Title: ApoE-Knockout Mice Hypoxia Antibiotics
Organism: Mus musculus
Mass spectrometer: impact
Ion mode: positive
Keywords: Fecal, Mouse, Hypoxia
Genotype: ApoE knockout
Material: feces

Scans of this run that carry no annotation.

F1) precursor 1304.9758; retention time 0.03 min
681.964 5
683.875 5
683.946 31
684.971 6
685.954 7
701.961 100
702.965 21
703.957 43
704.956 7
711.954 11
712.964 5
713.960 6
724.983 6
1304.970 20

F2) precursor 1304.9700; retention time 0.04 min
557.867 4
602.015 5
681.962 5
683.949 17
684.957 5
685.949 5
701.960 100
702.961 13
703.963 45
704.957 7
711.953 16
712.953 4
1304.965 19

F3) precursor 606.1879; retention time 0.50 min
126.080 15
128.046 17
141.018 10
148.058 7
159.028 7
172.072 100
173.073 12
217.121 7
348.103 82
349.107 19
350.106 4

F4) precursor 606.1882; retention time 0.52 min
103.042 4
113.023 6
126.077 12
128.046 16
141.017 11
159.028 7
172.072 100
173.075 8
217.118 5
348.103 71
349.104 9
350.107 7

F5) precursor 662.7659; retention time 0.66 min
121.028 11
126.054 26
138.054 10
144.065 8
151.038 7
166.050 8
167.034 30
168.064 7
172.059 6
178.049 5
179.033 14
184.062 7
186.076 31
187.079 5
189.088 7
189.123 24
196.060 16
197.045 35
204.087 51
205.090 5
214.072 9
215.053 13
226.067 5
232.081 11
238.071 7
256.081 15
270.145 22
274.091 100
275.094 12
288.154 11
292.101 21
293.107 6
366.142 10
377.202 20
378.207 6
495.177 11

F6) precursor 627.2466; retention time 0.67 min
112.038 18
121.028 41
126.054 31
127.057 12
138.054 28
140.075 12
144.065 19
150.052 11
151.038 18
161.094 16
166.051 10
167.035 54
168.065 20
178.052 11
179.033 18
182.044 14
184.059 12
186.076 41
187.082 15
189.085 29
196.058 21
197.045 31
204.087 78
205.086 16
214.075 28
215.055 27
256.082 25
274.092 100
275.095 27
276.096 11
292.103 36
306.164 16
495.181 11
496.181 11
624.033 33
625.039 16

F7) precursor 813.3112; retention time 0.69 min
121.029 8
126.055 6
132.106 6
136.046 6
138.055 10
144.063 7
163.067 7
166.086 8
167.035 21
168.067 6
179.036 15
182.043 6
186.075 16
187.077 8
196.059 10
197.044 23
204.085 17
215.053 6
256.079 8
274.092 100
275.099 15
276.098 6
286.144 6
292.104 23
293.116 7
308.149 6
366.138 8
367.143 6
405.195 34
406.200 6
506.235 9
541.221 6
559.243 8
622.027 10
678.294 24
679.292 19

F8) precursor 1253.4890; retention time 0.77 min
126.056 7
138.055 8
167.034 6
168.065 8
186.076 30
189.086 15
204.087 100
205.089 11
274.091 65
275.097 13
288.151 6
292.103 61
293.104 8
306.165 45
307.167 10
348.106 6
352.125 5
366.142 17
367.141 4
454.153 7
495.183 45
496.184 9
497.190 5
509.242 19
510.247 5
528.188 7
657.234 16
658.237 6
800.336 19
801.331 10
948.330 16
962.398 8
1253.488 14

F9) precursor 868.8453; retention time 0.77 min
121.028 14
126.055 10
130.052 8
138.055 8
151.037 9
167.034 16
168.064 7
172.066 7
179.034 7
184.060 10
186.075 24
189.086 7
189.126 7
197.044 15
204.086 17
205.095 8
214.071 11
217.120 15
218.119 7
248.131 8
256.080 7
274.091 100
275.093 19
292.102 31
318.165 11
366.143 7
367.150 8
385.172 8
537.232 12
555.244 21
556.248 9
573.249 29
574.243 8
622.033 15
789.363 29
790.366 14

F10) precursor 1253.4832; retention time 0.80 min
126.054 15
138.054 11
168.067 15
172.067 4
186.076 34
189.085 19
197.045 8
204.086 98
205.089 9
214.071 4
256.082 5
274.091 100
275.094 12
288.155 7
292.102 72
293.106 15
306.166 42
307.171 14
348.101 6
352.119 4
366.140 20
454.154 4
459.154 5
495.179 70
496.187 12
509.244 26
510.248 5
657.233 23
658.241 7
800.337 33
801.345 13
948.332 14
949.335 9
962.391 11
963.399 8
1253.485 18

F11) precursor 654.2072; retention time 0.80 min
121.028 21
138.056 13
167.034 52
172.065 16
178.050 15
179.034 20
184.060 13
186.073 14
187.072 18
189.089 17
196.061 25
197.045 21
204.086 27
214.073 35
232.081 16
258.008 22
274.090 100
275.092 16
276.017 17
286.046 17
292.101 47
298.046 15
316.055 47
334.071 23
342.073 13
344.073 16
360.087 32
362.090 15
388.080 16
416.077 24
417.091 13
420.057 23
421.058 17
446.081 20
530.131 12
563.169 47

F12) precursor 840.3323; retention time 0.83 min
121.028 10
126.053 6
138.053 15
151.037 5
154.047 6
167.033 31
168.067 9
171.075 6
172.063 7
179.033 10
186.076 8
196.063 7
197.044 28
204.085 20
214.069 13
215.055 9
217.118 23
218.122 7
232.085 7
256.084 7
274.091 100
275.092 11
292.102 35
310.134 6
318.167 6
348.103 7
366.133 7
379.158 6
462.203 6
480.209 13
481.210 7
498.220 12
516.228 12
732.339 36
733.345 9
734.345 7

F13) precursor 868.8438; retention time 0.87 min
121.028 17
126.054 7
138.057 9
151.039 8
167.033 30
168.065 8
172.065 7
179.033 9
186.077 6
197.043 22
199.108 13
201.117 7
204.086 25
214.071 7
215.057 13
217.119 12
218.119 5
256.081 15
274.091 100
275.095 19
292.102 34
293.109 9
366.138 10
369.178 7
385.174 6
387.187 8
537.227 8
555.240 24
556.241 6
573.252 27
574.255 10
603.298 10
604.297 9
622.028 10
789.355 27
790.363 14

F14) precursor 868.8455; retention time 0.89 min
121.027 4
126.055 7
138.056 10
151.041 6
167.033 19
179.034 5
186.076 10
196.061 5
197.045 16
199.109 5
204.086 15
214.071 6
215.056 11
217.118 15
232.082 6
256.083 12
274.091 100
275.095 12
276.099 4
292.102 33
293.105 5
318.166 5
366.139 5
369.174 5
385.170 5
387.185 5
537.232 8
555.240 21
556.246 5
573.250 25
574.253 9
603.299 14
604.298 5
622.033 5
789.358 22
790.361 8

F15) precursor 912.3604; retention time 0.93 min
121.029 13
126.056 7
138.054 14
166.051 13
167.032 20
168.068 5
179.037 8
186.075 13
196.062 7
197.044 23
199.107 7
204.085 25
214.068 8
215.055 8
217.118 9
232.085 7
256.081 15
268.132 6
274.028 6
274.092 100
275.093 23
292.102 37
293.103 7
369.174 6
387.195 7
495.179 7
541.222 6
603.301 13
604.302 8
624.259 10
642.271 15
660.282 30
661.286 14
876.390 37
877.396 18
878.393 6

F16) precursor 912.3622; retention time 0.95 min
121.029 8
138.055 5
144.066 4
151.040 4
167.035 20
172.060 6
179.035 9
186.077 8
196.061 6
197.044 16
204.087 15
215.054 10
217.119 10
232.079 5
256.082 19
274.092 100
275.096 18
292.103 35
293.105 8
318.165 5
366.135 4
369.179 5
387.184 6
454.186 5
603.295 10
624.262 5
642.273 13
643.269 7
660.282 21
661.284 9
876.395 31
877.394 18
878.404 5

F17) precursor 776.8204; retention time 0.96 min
121.028 12
126.053 12
138.055 10
150.058 7
151.039 8
166.053 10
167.033 36
168.062 8
179.033 13
184.059 7
186.076 26
197.044 21
201.122 9
204.087 39
214.070 18
215.056 12
229.118 16
232.081 13
256.079 21
274.092 100
275.095 10
276.096 6
292.102 36
298.134 8
366.140 7
381.173 12
382.175 8
399.186 17
417.196 18
488.268 9
498.255 14
516.265 21
517.269 11
605.308 47
606.313 30
657.239 7

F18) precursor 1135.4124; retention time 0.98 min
121.027 6
126.054 11
138.054 35
144.065 12
166.051 10
167.032 7
168.066 19
179.038 10
186.041 6
186.077 13
196.060 6
197.045 7
204.087 66
215.054 9
256.081 10
274.091 100
275.093 14
292.101 40
293.106 10
366.137 64
367.138 13
454.160 6
528.194 9
554.201 6
569.221 5
657.234 22
658.229 11
659.226 5
690.240 6
839.305 6
852.309 6
857.309 7
858.323 7
874.341 7
1077.426 6
1078.427 6

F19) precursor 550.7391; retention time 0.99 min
95.047 11
96.046 9
97.024 10
98.027 9
110.027 11
121.030 32
126.053 14
138.053 20
140.069 23
144.065 33
167.034 26
167.085 10
168.066 12
178.050 27
179.034 22
184.059 12
185.093 27
186.075 12
196.060 16
197.044 29
202.118 12
204.088 23
213.094 12
214.070 12
215.138 100
216.094 9
216.137 12
230.115 21
231.119 14
256.083 13
274.092 45
310.139 10
316.185 12
366.135 9
426.231 10
444.238 9

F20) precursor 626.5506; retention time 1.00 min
96.046 9
120.045 7
121.030 16
126.054 20
127.056 8
138.053 16
142.047 9
144.062 14
150.057 20
151.034 14
167.035 18
168.065 10
179.036 13
186.073 24
196.057 9
197.042 19
204.083 16
215.056 8
217.118 7
256.078 7
274.091 26
289.935 12
290.936 7
292.103 11
380.080 8
415.985 12
478.992 7
540.004 7
541.008 26
542.002 10
559.019 9
560.016 7
567.198 8
623.032 100
624.032 72
625.036 11

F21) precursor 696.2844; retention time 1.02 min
121.028 19
138.057 11
144.064 7
151.040 10
167.032 30
168.065 9
178.049 12
179.036 20
180.041 7
186.076 22
187.146 10
196.061 15
197.044 32
204.087 38
205.088 10
214.072 22
215.052 10
215.139 44
219.132 10
230.110 7
232.082 19
234.109 11
256.079 18
274.091 100
275.094 23
276.090 7
282.113 8
292.102 24
334.134 7
381.181 8
426.237 7
427.246 7
444.243 25
448.235 8
495.174 12
622.030 12

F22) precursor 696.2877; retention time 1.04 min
96.046 9
104.054 8
121.028 14
122.031 9
126.055 15
138.056 21
151.037 19
154.047 10
167.033 49
167.068 9
172.063 11
178.051 10
179.034 10
182.043 9
186.079 15
196.060 12
197.043 17
198.055 8
201.120 9
204.086 30
205.088 10
212.105 13
215.058 9
215.139 31
216.100 9
216.145 10
219.133 15
232.080 22
234.107 12
256.082 12
274.092 100
275.090 8
292.103 28
426.233 9
444.243 13
448.240 13

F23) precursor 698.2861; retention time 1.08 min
121.027 18
126.055 14
138.056 19
151.039 7
154.045 8
160.041 8
167.035 21
168.065 7
179.034 25
185.094 8
186.076 9
187.146 25
197.044 47
198.055 9
203.053 8
204.087 38
205.091 9
214.069 13
215.054 14
215.140 23
216.095 16
217.082 10
232.080 20
234.107 27
236.112 8
256.081 17
274.090 100
275.093 21
292.102 21
329.172 11
330.166 8
366.138 10
431.221 11
448.239 19
495.177 10
622.025 9

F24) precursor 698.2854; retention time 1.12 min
96.048 11
121.029 17
126.056 16
138.056 25
151.042 14
167.035 48
168.037 15
168.066 16
175.070 15
178.048 11
179.033 16
186.076 27
187.144 30
196.059 13
197.043 38
204.086 39
214.070 28
215.023 13
215.057 12
215.138 18
216.101 31
217.080 17
234.104 41
235.107 20
256.081 23
274.092 100
275.087 12
292.099 25
330.184 12
366.134 10
430.224 13
448.236 32
495.186 10
512.857 10
622.024 15
657.230 14

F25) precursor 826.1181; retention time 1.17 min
188.070 34
189.072 5
204.084 6
205.097 17
206.099 4
622.029 100
623.029 19

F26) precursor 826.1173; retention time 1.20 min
143.071 4
146.059 7
168.064 4
188.071 35
189.074 8
204.089 5
205.096 13
206.099 4
540.026 5
621.906 5
622.027 100
623.031 16

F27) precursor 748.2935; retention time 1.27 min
94.059 10
121.027 13
138.056 13
167.036 34
178.044 10
179.032 37
182.045 12
186.077 18
196.057 15
197.046 27
204.087 27
214.073 14
215.055 14
232.096 11
238.052 12
256.082 14
272.155 12
274.092 100
292.099 26
293.107 9
300.122 21
302.120 9
316.099 63
317.106 10
318.134 17
331.166 19
334.106 16
366.135 12
399.191 33
417.196 29
433.186 10
488.238 11
506.242 23
507.253 19
703.962 12
709.320 10

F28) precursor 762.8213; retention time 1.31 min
121.029 23
125.059 10
144.063 18
151.043 12
154.049 10
166.050 15
167.033 25
168.063 11
178.052 14
179.035 23
186.077 20
197.048 22
204.086 27
214.070 13
215.056 14
256.078 18
274.091 100
275.097 14
292.100 25
293.109 14
316.106 25
335.121 10
343.156 11
366.137 16
373.100 10
377.207 9
382.179 9
389.193 13
442.229 16
460.239 11
476.147 14
528.231 12
559.293 9
577.321 29
622.036 10
731.265 10

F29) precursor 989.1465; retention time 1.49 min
106.065 11
147.090 6
151.086 17
160.043 5
174.058 13
175.086 13
176.090 6
189.068 11
191.084 8
204.084 4
209.092 13
246.158 5
261.104 8
279.117 9
306.133 4
307.112 40
308.115 7
324.136 100
325.138 13
368.127 23
369.129 6
495.173 4

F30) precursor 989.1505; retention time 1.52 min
106.063 10
130.068 4
138.052 4
151.086 9
160.041 15
174.057 11
175.087 16
189.068 7
191.084 8
204.088 7
209.090 6
261.103 6
262.096 4
274.092 5
278.131 5
279.118 18
280.116 4
306.131 6
307.110 36
308.109 4
324.136 100
325.138 20
326.130 5
368.126 33
369.132 4
622.027 6

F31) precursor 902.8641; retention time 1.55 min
84.040 9
126.057 22
138.055 23
154.049 12
163.032 9
163.056 16
168.062 14
172.070 10
174.060 11
186.044 9
186.077 24
197.045 10
203.102 30
204.086 100
205.057 13
205.089 10
210.065 11
255.108 18
274.088 12
307.114 10
316.198 11
324.138 16
325.112 11
366.137 25
368.194 14
386.185 10
458.182 10
571.272 19
572.272 18
578.747 19
588.297 15
589.274 10
590.267 10
636.278 9
791.379 23
792.381 16

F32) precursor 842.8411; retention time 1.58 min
126.057 15
134.059 16
138.054 41
139.055 18
145.069 15
160.038 14
167.034 12
168.064 16
174.057 34
175.088 24
176.083 14
186.077 26
191.088 18
204.088 63
205.097 14
229.123 17
230.118 15
274.056 12
274.091 67
279.114 21
292.105 33
297.108 14
306.160 13
307.110 39
308.117 13
324.136 100
325.127 46
325.181 12
368.129 16
495.179 15
534.278 22
535.276 18
656.361 66
657.233 12
657.370 43
658.378 14

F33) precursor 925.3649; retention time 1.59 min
126.054 13
144.067 13
151.087 12
168.065 15
174.059 16
175.086 24
186.074 14
187.081 8
189.074 11
191.084 21
204.086 47
261.104 7
262.088 7
274.090 48
275.096 7
278.130 11
279.114 14
280.123 10
288.160 8
292.102 20
306.129 8
306.166 21
307.109 38
324.137 100
325.141 23
366.136 8
368.126 30
369.130 9
399.193 12
417.195 7
495.183 23
496.178 7
534.276 66
535.280 18
657.232 10
922.011 9

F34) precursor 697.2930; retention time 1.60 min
116.070 7
121.028 8
126.057 8
138.054 14
151.040 7
167.034 29
168.065 8
179.032 21
185.091 10
186.076 35
196.059 16
197.045 33
203.104 7
204.087 28
205.092 8
214.067 7
215.054 9
219.133 13
228.134 24
232.082 10
247.111 14
256.079 10
274.091 100
275.095 16
292.101 26
293.101 9
315.164 11
316.131 15
317.137 12
329.183 13
369.112 7
428.251 14
446.261 17
449.208 12
454.167 10
495.182 11

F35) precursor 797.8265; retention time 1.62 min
121.028 11
126.053 15
138.054 8
151.037 15
166.047 7
167.034 23
168.064 10
178.048 10
179.035 29
182.045 9
186.075 20
196.059 18
197.043 29
201.121 15
204.086 19
214.071 9
215.054 10
229.117 17
232.079 12
238.071 8
256.080 17
274.091 100
275.095 11
292.099 28
298.087 14
316.101 43
316.149 12
334.112 16
344.179 7
399.186 25
417.198 21
498.255 22
516.264 22
517.272 9
605.312 50
606.316 17

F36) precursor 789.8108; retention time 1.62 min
121.029 11
126.056 21
138.055 13
144.067 10
150.057 10
167.034 23
172.058 7
179.034 8
184.060 9
185.091 9
186.075 11
196.058 12
197.045 27
199.104 8
204.087 30
214.069 11
215.054 10
227.101 20
232.081 11
238.070 9
247.127 8
256.081 22
260.072 6
274.092 100
275.095 15
292.103 17
314.139 9
324.136 7
344.181 38
345.189 7
431.214 11
432.200 6
631.296 26
632.302 11
633.298 8
657.244 7

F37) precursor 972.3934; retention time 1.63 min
96.049 18
138.054 26
139.056 9
160.044 12
164.074 9
167.034 25
168.067 36
172.071 9
182.040 14
186.077 28
197.046 21
204.086 78
225.117 9
227.105 9
247.071 9
274.091 100
275.091 13
279.129 12
292.104 34
307.116 25
316.105 12
324.134 32
325.141 18
334.111 11
358.118 10
364.651 10
366.137 22
368.123 10
376.126 8
422.153 9
495.183 10
498.214 9
528.185 15
631.292 10
789.680 10
844.790 9

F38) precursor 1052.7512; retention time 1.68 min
121.028 9
126.055 9
138.054 11
139.061 6
144.064 7
151.039 6
166.051 7
167.033 21
168.065 13
175.087 5
179.034 5
184.059 8
186.075 27
197.042 13
204.087 57
205.087 5
215.056 9
232.083 7
256.081 10
274.091 100
275.094 19
292.103 49
293.106 9
307.109 8
316.102 7
316.127 6
324.137 14
366.139 12
368.125 12
459.154 6
495.181 11
496.178 5
530.281 9
622.032 5
657.231 5
731.320 6

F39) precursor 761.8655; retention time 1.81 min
106.067 8
121.029 17
126.055 42
138.055 13
144.066 26
151.039 10
167.033 25
168.065 15
174.057 10
179.034 23
183.147 10
186.076 66
191.085 9
196.059 10
197.043 32
204.086 50
211.145 22
214.072 13
215.053 14
232.080 10
256.082 12
274.091 100
275.095 21
292.102 41
293.104 9
308.196 15
366.140 19
409.244 12
537.305 8
638.344 8
656.354 9
751.432 27
752.434 12
753.419 21
754.415 14
755.424 11

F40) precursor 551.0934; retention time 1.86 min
106.065 100
107.068 6
114.037 8
146.060 19
160.043 69
173.071 14
174.055 17
175.086 7
191.081 61
192.084 7
201.065 35
210.058 8
213.066 12
215.080 6
222.057 7
238.054 22
241.061 8
249.069 32
250.071 5
259.071 36
260.075 6
267.079 24
268.082 6
277.063 25
278.049 23
279.052 6
287.084 10
294.089 11
295.074 28
312.100 67
313.103 12
314.097 5
333.089 91
334.092 18
335.085 8
471.136 7
